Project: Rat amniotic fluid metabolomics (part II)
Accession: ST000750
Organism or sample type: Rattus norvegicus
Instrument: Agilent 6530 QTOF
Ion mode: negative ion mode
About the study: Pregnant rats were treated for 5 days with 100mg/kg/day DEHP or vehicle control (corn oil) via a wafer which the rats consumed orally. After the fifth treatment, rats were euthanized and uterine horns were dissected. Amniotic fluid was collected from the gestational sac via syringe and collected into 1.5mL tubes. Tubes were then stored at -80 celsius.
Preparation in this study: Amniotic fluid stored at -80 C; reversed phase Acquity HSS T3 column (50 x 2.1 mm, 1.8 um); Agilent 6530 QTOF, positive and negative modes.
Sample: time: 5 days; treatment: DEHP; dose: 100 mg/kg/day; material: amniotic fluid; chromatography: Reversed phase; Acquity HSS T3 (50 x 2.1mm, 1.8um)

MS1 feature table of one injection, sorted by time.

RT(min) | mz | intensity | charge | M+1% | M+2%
20.18 | 132.942 | 1.5e3 | - | - | -
20.20 | 166.924 | 2.2e3 | - | - | -
20.22 | 203.886 | 1.1e3 | - | - | -
20.23 | 187.874 | 1.2e3 | - | - | -
20.23 | 129.973 | 9.9e2 | - | - | -
20.26 | 382.205 | 1.4e3 | - | - | -
20.26 | 224.064 | 1.4e3 | - | - | -
20.27 | 132.940 | 1.2e3 | - | - | -
20.28 | 238.932 | 9.8e2 | - | - | -
20.29 | 92.928 | 1.1e3 | - | - | -
20.30 | 207.936 | 1.0e3 | - | - | -
20.30 | 178.959 | 9.8e2 | - | - | -
20.31 | 134.864 | 1.9e3 | - | - | -
20.31 | 215.868 | 1.4e3 | - | - | -
20.31 | 217.864 | 9.5e2 | - | - | -
20.31 | 316.946 | 9.4e2 | - | - | -
20.32 | 207.836 | 2.2e3 | - | - | -
20.33 | 173.926 | 2.0e3 | - | - | -
20.33 | 301.180 | 1.2e3 | - | - | -
20.34 | 146.934 | 1.3e3 | - | - | -
20.37 | 294.884 | 1.1e3 | - | - | -
20.38 | 132.943 | 1.3e3 | - | - | -
20.38 | 279.614 | 9.3e2 | - | - | -
20.42 | 217.866 | 9.3e2 | - | - | -
20.43 | 271.836 | 1.0e3 | - | - | -
20.44 | 508.873 | 1.0e3 | - | - | -
20.46 | 154.989 | 1.3e3 | - | - | -
20.47 | 235.859 | 1.2e3 | - | - | -
20.48 | 329.851 | 9.7e2 | - | - | -
20.52 | 243.196 | 1.4e3 | 1 | 24 | -
20.52 | 300.901 | 1.3e3 | - | - | -
20.52 | 207.930 | 1.1e3 | - | - | -
20.53 | 146.931 | 1.7e3 | - | - | -
20.55 | 361.202 | 1.7e3 | - | - | -
20.56 | 132.940 | 1.3e3 | - | - | -
20.56 | 136.862 | 1.1e3 | - | - | -
20.56 | 184.913 | 1.0e3 | - | - | -
20.57 | 235.858 | 1.2e3 | - | - | -
20.58 | 154.989 | 9.6e2 | - | - | -
20.58 | 134.864 | 2.1e3 | - | - | -
